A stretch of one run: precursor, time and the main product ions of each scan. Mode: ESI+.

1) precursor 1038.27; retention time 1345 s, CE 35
966.52 = 100%, 923.74 = 86%, 723.50 = 67%, 875.64 = 60%, 592.39 = 55%, 933.62 = 54%, 759.68 = 45%, 853.64 = 44%, 946.23 = 43%, 1010.75 = 42%

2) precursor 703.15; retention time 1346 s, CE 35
586.77 = 100%, 471.07 = 46%, 363.00 = 37%, 684.90 = 33%, 569.04 = 19%, 543.39 = 16%, 452.67 = 13%, 671.21 = 10%, 479.12 = 9%, 494.82 = 9%

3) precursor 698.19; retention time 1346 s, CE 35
650.21 = 100%, 680.35 = 66%, 472.29 = 54%, 667.31 = 40%, 536.37 = 24%, 652.11 = 22%, 679.09 = 20%, 654.24 = 15%, 574.28 = 13%, 485.14 = 12%

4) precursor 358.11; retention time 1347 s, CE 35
207.10 = 100%, 340.26 = 10%, 341.00 = 9%, 339.27 = 2%

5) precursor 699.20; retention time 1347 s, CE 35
681.09 = 100%, 682.24 = 51%, 655.46 = 50%, 470.23 = 50%, 653.91 = 44%, 365.27 = 39%, 570.64 = 36%, 680.28 = 33%, 538.95 = 29%, 398.23 = 26%

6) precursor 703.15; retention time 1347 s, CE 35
586.93 = 100%, 684.94 = 34%, 362.98 = 28%, 471.04 = 27%, 568.87 = 15%, 378.80 = 12%, 478.90 = 9%, 380.85 = 7%, 457.24 = 5%, 494.99 = 5%

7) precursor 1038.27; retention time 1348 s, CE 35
923.45 = 100%, 1020.45 = 88%, 966.64 = 80%, 820.62 = 67%, 708.99 = 64%, 948.82 = 59%, 931.66 = 48%, 994.30 = 46%, 1005.80 = 44%, 951.62 = 42%

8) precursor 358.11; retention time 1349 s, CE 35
207.09 = 100%, 340.68 = 18%, 339.22 = 1%

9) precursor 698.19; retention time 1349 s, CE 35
472.16 = 100%, 680.08 = 83%, 650.14 = 59%, 535.52 = 53%, 666.20 = 27%, 516.20 = 26%, 471.30 = 25%, 583.89 = 19%, 312.48 = 18%, 518.10 = 15%

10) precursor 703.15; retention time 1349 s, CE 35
586.99 = 100%, 685.06 = 38%, 470.99 = 36%, 568.94 = 30%, 362.99 = 22%, 378.96 = 14%, 478.80 = 14%, 684.37 = 12%, 503.01 = 11%, 586.39 = 10%

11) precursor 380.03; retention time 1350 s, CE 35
311.88 = 100%, 310.14 = 1%

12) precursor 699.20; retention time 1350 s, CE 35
681.24 = 100%, 470.11 = 67%, 680.30 = 66%, 655.36 = 58%, 472.06 = 47%, 654.46 = 43%, 682.03 = 41%, 342.29 = 30%, 537.29 = 28%, 536.22 = 24%

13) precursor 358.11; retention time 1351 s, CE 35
207.08 = 100%, 340.27 = 12%, 341.06 = 7%, 339.07 = 1%

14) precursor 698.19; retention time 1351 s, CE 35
470.95 = 100%, 472.16 = 80%, 650.17 = 77%, 535.48 = 69%, 680.14 = 39%, 437.44 = 32%, 557.98 = 31%, 654.16 = 31%, 536.20 = 25%, 342.07 = 23%

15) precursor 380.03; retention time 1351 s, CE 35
311.94 = 100%, 311.17 = 25%, 310.05 = 6%

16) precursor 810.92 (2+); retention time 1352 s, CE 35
736.31 = 100%, 736.95 = 70%, 679.75 = 47%, 680.37 = 43%, 788.04 = 27%, 1164.48 = 26%, 666.05 = 22%, 722.54 = 20%, 793.18 = 13%, 1165.50 = 12%

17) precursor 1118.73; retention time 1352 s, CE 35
567.62 = 100%, 922.41 = 95%, 957.33 = 76%, 1083.40 = 74%, 452.94 = 61%, 817.17 = 46%, 679.17 = 43%, 1074.05 = 40%, 638.96 = 40%, 840.03 = 39%

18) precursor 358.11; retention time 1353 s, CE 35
207.12 = 100%, 340.39 = 12%, 341.06 = 5%, 339.14 = 3%, 339.78 = 2%

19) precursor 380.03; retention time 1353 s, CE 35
311.87 = 100%, 309.93 = 1%

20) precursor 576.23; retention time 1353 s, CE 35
532.15 = 100%, 558.19 = 62%, 559.56 = 40%, 488.45 = 38%, 557.37 = 30%, 540.19 = 27%, 397.94 = 23%, 530.31 = 21%, 369.47 = 21%, 413.50 = 20%

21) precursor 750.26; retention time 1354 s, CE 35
706.19 = 100%, 732.37 = 95%, 587.14 = 93%, 588.20 = 70%, 731.69 = 69%, 733.28 = 46%, 585.27 = 42%, 697.02 = 33%, 629.11 = 31%, 553.75 = 27%

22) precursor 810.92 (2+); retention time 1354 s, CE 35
736.30 = 100%, 680.02 = 88%, 737.04 = 86%, 1164.54 = 33%, 788.01 = 33%, 666.05 = 33%, 722.67 = 26%, 1165.52 = 17%, 1221.49 = 14%, 801.62 = 11%

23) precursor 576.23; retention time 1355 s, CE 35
532.15 = 100%, 488.08 = 62%, 531.12 = 48%, 558.26 = 41%, 487.34 = 38%, 459.69 = 28%, 254.27 = 27%, 375.85 = 24%, 332.56 = 22%, 405.60 = 21%

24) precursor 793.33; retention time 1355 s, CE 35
775.12 = 100%, 749.14 = 49%, 587.15 = 29%, 613.08 = 27%, 626.11 = 20%, 631.18 = 10%, 464.23 = 5%, 670.09 = 3%, 652.08 = 3%, 460.99 = 3%

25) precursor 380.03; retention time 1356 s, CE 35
311.89 = 100%, 309.96 = 1%

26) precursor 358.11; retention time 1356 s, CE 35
207.09 = 100%, 340.20 = 17%, 339.06 = 12%, 341.14 = 7%, 314.31 = 4%, 348.46 = 4%, 337.33 = 3%, 343.96 = 3%, 345.53 = 2%, 199.23 = 2%

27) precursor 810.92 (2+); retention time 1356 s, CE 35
736.50 = 100%, 679.74 = 32%, 680.40 = 23%, 788.01 = 19%, 1164.48 = 17%, 722.58 = 14%, 665.82 = 9%, 1165.52 = 9%, 1221.52 = 8%, 1065.34 = 8%

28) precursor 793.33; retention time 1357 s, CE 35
775.18 = 100%, 749.31 = 40%, 587.18 = 29%, 613.16 = 27%, 626.21 = 16%, 631.15 = 8%, 464.06 = 5%, 748.68 = 4%, 434.24 = 3%, 670.22 = 2%

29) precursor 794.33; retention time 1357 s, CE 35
775.19 = 100%, 776.19 = 98%, 749.18 = 52%, 750.21 = 48%, 613.16 = 31%, 587.17 = 30%, 614.14 = 26%, 626.18 = 23%, 588.16 = 23%, 627.19 = 15%

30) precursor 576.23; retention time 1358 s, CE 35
532.19 = 100%, 396.24 = 25%, 569.03 = 22%, 557.41 = 19%, 488.24 = 18%, 413.36 = 18%, 530.97 = 16%, 558.14 = 16%, 460.12 = 14%, 567.30 = 13%

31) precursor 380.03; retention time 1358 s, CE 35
311.93 = 100%, 311.08 = 9%, 310.00 = 1%

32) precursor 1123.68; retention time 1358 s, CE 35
1066.65 = 100%, 1066.04 = 33%, 1106.63 = 33%, 995.64 = 7%, 1038.67 = 4%, 1096.68 = 4%, 1105.64 = 3%, 1067.76 = 2%, 899.43 = 2%, 994.64 = 2%

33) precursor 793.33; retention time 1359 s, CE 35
775.19 = 100%, 749.18 = 48%, 587.14 = 28%, 613.25 = 26%, 626.19 = 19%, 631.20 = 9%, 464.17 = 4%, 670.04 = 3%, 299.17 = 3%, 652.30 = 2%

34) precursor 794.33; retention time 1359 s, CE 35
775.18 = 100%, 776.23 = 58%, 749.15 = 50%, 587.10 = 30%, 613.15 = 28%, 750.17 = 26%, 626.18 = 19%, 614.26 = 15%, 631.11 = 12%, 588.12 = 11%

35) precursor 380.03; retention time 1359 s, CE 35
311.97 = 100%, 310.88 = 4%

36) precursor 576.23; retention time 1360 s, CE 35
532.20 = 100%, 558.19 = 68%, 488.34 = 52%, 487.35 = 31%, 414.01 = 27%, 557.45 = 26%, 531.21 = 20%, 212.13 = 14%, 560.31 = 12%, 515.07 = 12%

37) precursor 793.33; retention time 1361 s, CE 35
775.17 = 100%, 749.24 = 46%, 613.27 = 26%, 587.19 = 25%, 626.20 = 21%, 631.04 = 9%, 464.29 = 4%, 670.01 = 3%, 652.14 = 2%, 299.10 = 2%

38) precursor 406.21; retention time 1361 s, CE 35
388.06 = 100%, 324.56 = 38%, 391.09 = 28%, 381.81 = 24%, 285.26 = 22%, 365.17 = 21%, 363.86 = 19%, 392.63 = 17%, 360.05 = 16%, 191.29 = 16%

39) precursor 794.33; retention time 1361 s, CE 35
776.24 = 100%, 775.20 = 53%, 750.20 = 43%, 749.22 = 27%, 614.17 = 23%, 588.25 = 20%, 613.14 = 20%, 627.28 = 16%, 587.10 = 14%, 626.13 = 13%

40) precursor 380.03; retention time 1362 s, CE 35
312.01 = 100%, 311.13 = 17%, 310.00 = 4%

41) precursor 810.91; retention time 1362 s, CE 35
736.53 = 100%, 680.00 = 50%, 788.05 = 20%, 665.93 = 17%, 722.57 = 15%, 737.35 = 8%, 793.02 = 7%, 727.79 = 5%, 793.99 = 5%, 680.91 = 4%

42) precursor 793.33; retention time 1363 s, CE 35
775.20 = 100%, 749.16 = 46%, 613.18 = 27%, 587.21 = 23%, 626.21 = 19%, 631.16 = 7%, 464.20 = 6%, 670.00 = 4%, 652.26 = 3%, 434.19 = 2%

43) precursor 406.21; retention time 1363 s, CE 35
388.17 = 100%, 376.41 = 69%, 321.29 = 56%, 244.47 = 40%, 374.06 = 38%, 364.13 = 35%, 350.78 = 35%, 378.09 = 27%, 346.08 = 27%, 305.17 = 24%

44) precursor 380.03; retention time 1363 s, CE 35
311.92 = 100%

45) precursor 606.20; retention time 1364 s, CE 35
395.23 = 100%, 393.26 = 73%, 561.29 = 60%, 341.06 = 37%, 570.94 = 35%, 562.00 = 26%, 207.19 = 25%, 588.14 = 24%, 454.91 = 22%, 206.45 = 15%

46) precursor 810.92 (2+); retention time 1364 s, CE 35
736.53 = 100%, 680.09 = 63%, 788.06 = 22%, 722.58 = 18%, 1164.51 = 16%, 665.99 = 13%, 1165.52 = 9%, 737.39 = 9%, 1065.40 = 8%, 793.26 = 8%

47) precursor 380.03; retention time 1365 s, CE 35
311.94 = 100%, 310.17 = 1%

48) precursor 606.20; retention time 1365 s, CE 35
395.23 = 100%, 571.06 = 58%, 561.28 = 50%, 454.70 = 48%, 206.99 = 47%, 341.01 = 41%, 393.25 = 37%, 562.25 = 25%, 587.35 = 22%, 588.33 = 22%

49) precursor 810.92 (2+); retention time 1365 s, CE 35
736.26 = 100%, 736.93 = 71%, 679.75 = 54%, 680.45 = 41%, 788.05 = 31%, 1164.50 = 31%, 666.05 = 23%, 722.58 = 18%, 1165.47 = 14%, 1065.38 = 13%

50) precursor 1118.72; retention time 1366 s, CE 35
992.43 = 100%, 811.57 = 96%, 1073.87 = 91%, 810.42 = 89%, 690.09 = 75%, 1072.77 = 58%, 870.47 = 53%, 922.03 = 43%, 524.25 = 43%, 881.55 = 40%

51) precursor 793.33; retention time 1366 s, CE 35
775.19 = 100%, 749.31 = 38%, 613.16 = 26%, 587.15 = 24%, 631.08 = 14%, 626.22 = 12%, 748.68 = 5%, 464.17 = 4%, 761.26 = 4%, 757.09 = 3%

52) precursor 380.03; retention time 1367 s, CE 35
311.91 = 100%

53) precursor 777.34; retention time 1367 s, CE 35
655.20 = 100%, 745.21 = 97%, 583.22 = 19%, 622.14 = 18%, 654.32 = 14%, 656.33 = 2%, 759.15 = 2%, 430.35 = 2%, 615.22 = 1%

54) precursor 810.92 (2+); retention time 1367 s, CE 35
736.33 = 100%, 679.99 = 79%, 736.99 = 61%, 666.03 = 23%, 1164.44 = 23%, 788.05 = 22%, 792.99 = 15%, 722.32 = 14%, 722.94 = 14%, 1165.49 = 12%

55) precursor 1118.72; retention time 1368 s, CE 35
1095.90 = 100%, 1072.64 = 75%, 1070.47 = 75%, 1074.29 = 60%, 783.50 = 46%, 956.36 = 42%, 920.34 = 38%, 984.04 = 37%, 692.13 = 33%, 612.21 = 25%

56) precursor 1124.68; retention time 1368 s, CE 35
1066.60 = 100%, 1065.70 = 27%, 1106.62 = 24%, 995.54 = 7%, 1105.70 = 4%, 1096.64 = 4%, 1038.62 = 4%, 864.41 = 2%, 994.47 = 2%, 1067.51 = 2%

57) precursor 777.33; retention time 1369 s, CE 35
655.25 = 100%, 745.31 = 91%, 622.16 = 20%, 583.23 = 20%, 654.36 = 16%, 759.21 = 2%, 656.28 = 2%, 615.31 = 1%, 597.13 = 1%, 430.19 = 1%

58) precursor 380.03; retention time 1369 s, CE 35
311.90 = 100%

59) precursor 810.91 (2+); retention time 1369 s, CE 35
736.32 = 100%, 736.92 = 76%, 679.85 = 56%, 1164.48 = 29%, 680.50 = 27%, 722.52 = 22%, 666.03 = 22%, 787.79 = 18%, 788.48 = 16%, 1065.43 = 13%

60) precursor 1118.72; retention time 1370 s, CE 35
1100.28 = 100%, 943.71 = 67%, 786.28 = 52%, 1100.93 = 49%, 956.26 = 47%, 478.37 = 44%, 1072.85 = 33%, 660.42 = 30%, 957.48 = 29%, 1073.58 = 28%

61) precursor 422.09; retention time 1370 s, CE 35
403.60 = 100%, 376.26 = 65%, 412.30 = 51%, 378.15 = 51%, 391.48 = 51%, 405.35 = 45%, 392.34 = 40%, 337.13 = 38%, 364.98 = 34%, 388.21 = 34%

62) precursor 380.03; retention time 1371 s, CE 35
311.84 = 100%, 310.13 = 2%

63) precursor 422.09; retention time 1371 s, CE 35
403.06 = 100%, 404.08 = 86%, 393.94 = 54%, 378.13 = 44%, 330.29 = 32%, 362.14 = 27%, 341.19 = 25%, 375.03 = 24%, 361.39 = 24%, 381.12 = 24%

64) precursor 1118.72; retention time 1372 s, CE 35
1072.57 = 100%, 1087.16 = 48%, 985.56 = 42%, 518.72 = 39%, 1074.72 = 31%, 1100.09 = 29%, 1002.28 = 27%, 532.48 = 24%, 363.56 = 24%, 511.08 = 21%

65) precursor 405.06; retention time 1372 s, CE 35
386.22 = 100%, 289.10 = 64%, 324.93 = 51%, 387.28 = 37%, 162.16 = 30%, 130.31 = 30%, 323.50 = 20%, 360.47 = 14%, 343.83 = 13%, 345.68 = 12%

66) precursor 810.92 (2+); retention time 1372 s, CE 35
736.33 = 100%, 680.01 = 79%, 736.95 = 74%, 666.02 = 27%, 722.57 = 23%, 1164.52 = 22%, 787.98 = 21%, 1165.53 = 16%, 793.04 = 13%, 1065.43 = 11%

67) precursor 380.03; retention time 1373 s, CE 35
311.92 = 100%, 309.96 = 2%

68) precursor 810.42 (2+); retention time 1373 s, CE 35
736.53 = 100%, 680.01 = 54%, 788.02 = 17%, 1164.55 = 15%, 665.96 = 15%, 722.59 = 14%, 1165.58 = 9%, 793.64 = 8%, 1065.47 = 7%, 737.44 = 6%

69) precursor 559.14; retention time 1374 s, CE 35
425.13 = 100%, 443.07 = 17%, 541.32 = 3%, 397.26 = 2%, 205.15 = 2%, 497.36 = 1%, 229.18 = 1%, 537.53 = 1%

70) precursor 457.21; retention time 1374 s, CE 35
209.24 = 100%, 413.23 = 25%, 151.25 = 9%, 165.31 = 8%, 439.21 = 7%, 421.19 = 6%, 323.11 = 6%, 295.35 = 5%, 438.35 = 5%, 193.16 = 4%

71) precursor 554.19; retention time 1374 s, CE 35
541.99 = 100%, 533.78 = 63%, 490.35 = 54%, 538.64 = 53%, 547.55 = 38%, 461.11 = 34%, 473.58 = 33%, 425.64 = 31%, 489.15 = 31%, 518.24 = 29%

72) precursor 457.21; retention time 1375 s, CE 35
209.23 = 100%, 413.24 = 14%, 165.21 = 10%, 151.22 = 9%, 439.10 = 6%, 193.29 = 5%, 149.21 = 4%, 421.03 = 4%, 369.10 = 3%, 323.09 = 2%

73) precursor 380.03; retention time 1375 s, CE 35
311.86 = 100%, 309.97 = 2%

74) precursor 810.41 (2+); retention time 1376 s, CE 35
736.50 = 100%, 679.95 = 50%, 1164.45 = 18%, 665.98 = 18%, 787.95 = 14%, 1165.52 = 11%, 1065.46 = 8%, 722.31 = 8%, 793.49 = 8%, 737.39 = 7%

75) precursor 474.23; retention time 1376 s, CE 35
456.14 = 100%, 354.99 = 58%, 431.28 = 40%, 430.20 = 32%, 336.97 = 29%, 393.11 = 27%, 441.97 = 22%, 360.25 = 21%, 414.23 = 21%, 387.14 = 20%

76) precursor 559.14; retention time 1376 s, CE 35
425.07 = 100%, 443.13 = 14%, 497.36 = 3%, 541.34 = 2%, 397.31 = 2%, 229.12 = 1%, 537.36 = 1%, 205.14 = 1%

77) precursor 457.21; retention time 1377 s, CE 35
209.17 = 100%, 151.18 = 11%, 165.24 = 10%, 413.09 = 7%, 439.11 = 6%, 191.16 = 5%, 421.15 = 5%, 193.38 = 4%, 149.28 = 3%, 369.22 = 3%

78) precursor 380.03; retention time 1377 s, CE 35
311.88 = 100%, 310.04 = 2%

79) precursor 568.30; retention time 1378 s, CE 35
550.19 = 100%, 524.29 = 70%, 434.12 = 40%, 551.31 = 30%, 532.10 = 22%, 406.17 = 21%, 467.30 = 19%, 332.21 = 17%, 468.65 = 17%, 559.16 = 16%

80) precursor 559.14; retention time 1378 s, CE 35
425.09 = 100%, 443.13 = 15%, 497.38 = 4%, 540.97 = 2%, 397.18 = 2%, 229.11 = 1%, 471.72 = 1%

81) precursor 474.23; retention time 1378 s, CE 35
431.16 = 100%, 430.08 = 91%, 355.15 = 74%, 456.19 = 71%, 337.22 = 61%, 387.19 = 56%, 429.08 = 37%, 444.14 = 34%, 457.14 = 33%, 312.44 = 32%

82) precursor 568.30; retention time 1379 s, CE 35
505.23 = 100%, 550.02 = 76%, 523.93 = 57%, 434.02 = 38%, 434.63 = 37%, 506.03 = 37%, 532.06 = 32%, 444.68 = 28%, 471.67 = 26%, 543.49 = 25%

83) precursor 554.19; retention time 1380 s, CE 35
547.77 = 100%, 538.44 = 71%, 541.92 = 52%, 510.18 = 50%, 457.53 = 46%, 451.56 = 43%, 536.14 = 38%, 527.84 = 32%, 509.03 = 30%, 529.64 = 28%

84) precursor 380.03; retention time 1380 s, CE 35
311.88 = 100%

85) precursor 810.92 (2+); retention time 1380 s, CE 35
736.54 = 100%, 680.02 = 49%, 788.07 = 19%, 1164.43 = 14%, 665.76 = 11%, 1165.47 = 10%, 737.36 = 8%, 666.51 = 8%, 722.31 = 7%, 1065.46 = 7%

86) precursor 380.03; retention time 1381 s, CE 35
311.86 = 100%, 310.00 = 2%

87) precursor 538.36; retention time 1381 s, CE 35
494.21 = 100%, 520.08 = 74%, 495.67 = 26%, 335.21 = 20%, 333.08 = 20%, 493.00 = 20%, 429.68 = 20%, 289.19 = 19%, 509.36 = 17%, 521.20 = 17%

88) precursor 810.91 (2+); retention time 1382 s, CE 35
736.54 = 100%, 679.99 = 54%, 1164.52 = 20%, 665.98 = 13%, 722.60 = 12%, 788.55 = 11%, 737.35 = 9%, 1165.51 = 9%, 793.53 = 8%, 787.79 = 8%

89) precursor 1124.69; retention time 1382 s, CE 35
1066.61 = 100%, 1065.75 = 26%, 1106.62 = 26%, 995.55 = 8%, 1105.62 = 4%, 1038.61 = 3%, 1096.66 = 3%, 994.57 = 2%, 1067.56 = 2%, 1062.74 = 2%

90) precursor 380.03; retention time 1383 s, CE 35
311.89 = 100%, 310.09 = 1%

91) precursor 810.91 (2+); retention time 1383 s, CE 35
736.56 = 100%, 680.43 = 26%, 679.74 = 22%, 787.99 = 16%, 666.05 = 15%, 1164.47 = 14%, 1165.49 = 9%, 722.35 = 9%, 1065.43 = 8%, 793.51 = 7%

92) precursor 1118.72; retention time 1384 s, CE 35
1012.18 = 100%, 1045.53 = 75%, 984.87 = 55%, 1096.50 = 44%, 971.48 = 42%, 1100.41 = 39%, 1051.18 = 36%, 1083.28 = 29%, 917.52 = 25%, 874.92 = 24%

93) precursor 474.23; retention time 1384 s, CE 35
430.16 = 100%, 431.24 = 33%, 456.04 = 32%, 387.27 = 18%, 388.10 = 17%, 446.30 = 13%, 354.97 = 12%, 465.33 = 11%, 428.03 = 10%, 453.47 = 10%

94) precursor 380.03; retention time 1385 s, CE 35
311.90 = 100%

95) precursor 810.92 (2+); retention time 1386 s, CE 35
736.50 = 100%, 679.95 = 54%, 1164.50 = 18%, 788.12 = 16%, 665.97 = 16%, 722.49 = 14%, 737.41 = 10%, 1165.52 = 9%, 1221.50 = 8%, 793.16 = 8%

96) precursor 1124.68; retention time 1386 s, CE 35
1066.60 = 100%, 1065.66 = 45%, 1106.66 = 26%, 1105.73 = 10%, 995.52 = 7%, 1038.62 = 4%, 994.49 = 3%, 1096.75 = 3%, 1067.47 = 2%, 1095.85 = 2%

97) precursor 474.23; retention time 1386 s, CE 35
430.01 = 100%, 456.27 = 27%, 388.15 = 22%, 446.18 = 19%, 412.90 = 17%, 455.34 = 13%, 431.03 = 13%, 464.97 = 13%, 334.67 = 13%, 451.81 = 12%

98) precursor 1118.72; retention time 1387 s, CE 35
1051.09 = 100%, 956.39 = 54%, 1051.84 = 52%, 770.54 = 28%, 938.26 = 25%, 1100.50 = 22%, 821.86 = 21%, 894.50 = 15%, 1073.40 = 14%, 748.85 = 14%

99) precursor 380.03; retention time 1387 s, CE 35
311.88 = 100%, 310.00 = 2%

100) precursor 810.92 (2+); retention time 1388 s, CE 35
736.53 = 100%, 679.96 = 53%, 1164.52 = 18%, 788.04 = 17%, 1165.48 = 11%, 737.40 = 11%, 722.26 = 10%, 1065.43 = 9%, 723.04 = 9%, 793.17 = 9%

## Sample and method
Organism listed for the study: Arabidopsis thaliana
Acquired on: LTQ-FT (Thermo Fisher Scientific)
This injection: isolate: KDRI2022_SE20_AT0001; genotype: wild-type; organism: Arabidopsis thaliana; tissue: leaf
Dataset: Arabidopsis thaliana leaf metabolite analysis for a software test
